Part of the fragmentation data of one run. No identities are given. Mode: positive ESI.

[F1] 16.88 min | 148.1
mz: 55.0, ab: 135
mz: 56.0, ab: 546
mz: 56.9, ab: 895
mz: 77.0, ab: 160
mz: 80.0, ab: 163
mz: 81.9, ab: 330
mz: 102.9, ab: 185
mz: 124.0, ab: 609
mz: 148.0, ab: 999
mz: 148.1, ab: 666

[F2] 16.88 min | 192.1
mz: 53.0, ab: 999

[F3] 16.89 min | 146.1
mz: 59.9, ab: 592
mz: 60.9, ab: 119
mz: 100.9, ab: 999
mz: 116.0, ab: 165

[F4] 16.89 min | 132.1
mz: 57.0, ab: 211
mz: 62.9, ab: 999

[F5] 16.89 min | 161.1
mz: 75.0, ab: 246
mz: 77.0, ab: 999
mz: 91.0, ab: 204
mz: 91.0, ab: 407
mz: 146.0, ab: 774
mz: 161.0, ab: 541

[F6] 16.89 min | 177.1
mz: 65.0, ab: 703
mz: 91.0, ab: 999
mz: 147.5, ab: 636
mz: 149.0, ab: 639

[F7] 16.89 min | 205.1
mz: 79.0, ab: 155
mz: 105.0, ab: 536
mz: 120.6, ab: 383
mz: 205.0, ab: 999

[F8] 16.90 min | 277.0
mz: 56.9, ab: 95
mz: 69.0, ab: 420
mz: 77.0, ab: 999
mz: 78.8, ab: 112
mz: 135.1, ab: 147
mz: 277.0, ab: 632
mz: 277.0, ab: 210
mz: 277.0, ab: 842

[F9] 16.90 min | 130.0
mz: 56.0, ab: 251
mz: 56.0, ab: 84
mz: 60.9, ab: 44
mz: 84.0, ab: 999

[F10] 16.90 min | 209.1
mz: 56.0, ab: 738
mz: 65.0, ab: 133
mz: 109.9, ab: 345
mz: 147.5, ab: 999

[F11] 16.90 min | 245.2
mz: 91.0, ab: 999
mz: 105.0, ab: 402

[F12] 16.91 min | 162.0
mz: 98.9, ab: 146
mz: 99.9, ab: 392
mz: 162.0, ab: 999

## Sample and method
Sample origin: Homo sapiens
Mass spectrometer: ABI Sciex 5600 TripleTOF
Study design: Tryptophan metabolites were quantified in serum of trial participants after four weeks on a standardized isocaloric diet. Runs are serum samples plus a calibration standard series.
Run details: treatment: standardized isocaloric diet; time: 4 weeks on diet; material: serum; method: reversed phase C18 UPLC, ABI Sciex 5600 TripleTOF; diluted factor: 2.5
Study: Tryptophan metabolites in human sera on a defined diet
